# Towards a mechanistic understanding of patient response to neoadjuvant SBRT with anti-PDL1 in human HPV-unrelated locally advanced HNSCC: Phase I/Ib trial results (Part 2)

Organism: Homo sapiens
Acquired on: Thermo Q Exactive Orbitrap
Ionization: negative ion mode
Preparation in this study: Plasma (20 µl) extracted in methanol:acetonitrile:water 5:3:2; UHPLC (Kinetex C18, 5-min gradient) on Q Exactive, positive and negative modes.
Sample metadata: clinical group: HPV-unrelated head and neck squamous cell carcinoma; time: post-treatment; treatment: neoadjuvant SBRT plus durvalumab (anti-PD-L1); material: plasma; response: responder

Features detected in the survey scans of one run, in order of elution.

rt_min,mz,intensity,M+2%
0.81,408.875,2.4e4,-
0.81,76.957,2.3e4,-
0.81,124.982,2.2e4,-
0.81,318.898,2.1e4,-
0.81,574.820,2.0e4,-
0.81,316.882,1.9e4,-
0.81,658.841,1.9e4,-
0.81,356.921,1.9e4,-
0.81,486.904,1.6e4,-
0.81,88.976,1.6e4,-
0.81,120.948,1.5e4,-
0.81,448.992,1.5e4,-
0.81,248.940,1.4e4,-
0.81,482.870,1.4e4,-
0.81,204.970,1.7e5,-
0.81,274.977,1.4e5,-
0.81,362.891,1.2e5,-
0.81,144.974,7.0e4,-
0.81,402.883,5.0e4,-
0.81,118.950,4.4e4,-
0.81,246.981,4.1e4,-
0.81,244.963,3.2e4,-
0.81,222.936,3.2e4,-
0.81,552.876,2.8e4,-
0.81,506.832,2.7e4,-
0.81,118.968,2.6e4,-
0.81,115.000,2.6e4,-
0.81,262.929,2.5e4,-
0.81,312.893,2.4e4,-
0.81,612.796,2.3e4,-
0.81,444.894,2.1e4,-
0.81,184.949,2.1e4,-
0.81,332.935,1.9e4,-
0.81,392.855,1.9e4,-
0.81,508.848,1.8e4,-
0.81,416.898,1.8e4,-
0.81,512.881,1.6e4,-
0.81,546.824,1.5e4,-
0.81,378.865,1.3e4,-
0.82,230.986,3.5e4,-
0.83,294.903,1.4e5,-
0.83,268.924,1.0e5,-
0.83,74.960,6.4e4,-
0.83,246.898,6.3e4,-
0.83,220.918,5.6e4,-
0.83,352.862,4.2e4,-
0.83,244.905,3.8e4,-
0.83,206.897,3.0e4,-
0.83,310.878,2.3e4,-
0.83,248.895,2.1e4,-
0.83,286.974,1.8e4,-
0.83,176.983,1.7e4,-
0.83,224.916,1.5e4,-
0.83,328.901,1.5e4,-
0.83,200.889,1.4e4,-
0.83,304.856,9.2e3,-
0.84,100.984,1.8e5,-
0.84,180.925,1.6e5,-
0.84,334.896,1.1e5,-
0.84,122.966,1.1e5,-
0.84,150.961,9.5e4,-
0.84,400.868,7.6e4,-
0.84,270.943,7.3e4,-
0.84,166.956,6.9e4,-
0.84,270.960,6.6e4,-
0.84,286.891,6.6e4,-
0.84,310.935,5.6e4,-
0.84,182.922,4.9e4,-
0.84,380.940,4.1e4,-
0.84,164.977,3.3e4,-
0.84,376.907,3.0e4,-
0.84,204.913,2.9e4,-
0.84,178.933,2.6e4,-
0.84,288.888,2.5e4,-
0.84,158.943,2.1e4,-
0.84,222.915,2.0e4,-
0.84,186.938,2.0e4,-
0.84,238.884,1.9e4,-
0.84,138.998,1.5e4,-
0.84,458.826,1.5e4,-
0.84,240.881,1.3e4,-
0.84,151.000,1.3e4,-
0.84,156.954,1.3e4,-
0.84,416.842,1.2e4,-
0.84,354.859,1.1e4,-
0.84,250.957,1.0e4,-
0.84,166.935,1.0e4,-
0.84,264.908,1.0e4,-
0.84,167.043,9.7e3,-
0.84,200.954,8.8e3,-
0.84,328.879,1.1e4,-
0.84,266.941,8.5e3,-
0.85,168.972,4.8e4,-
0.85,182.988,3.2e4,-
0.85,184.967,2.7e4,-
0.85,198.892,2.0e4,-
0.85,140.977,1.6e4,-
0.85,244.874,1.4e4,-
0.85,197.003,1.4e4,-
0.85,290.902,1.3e4,-
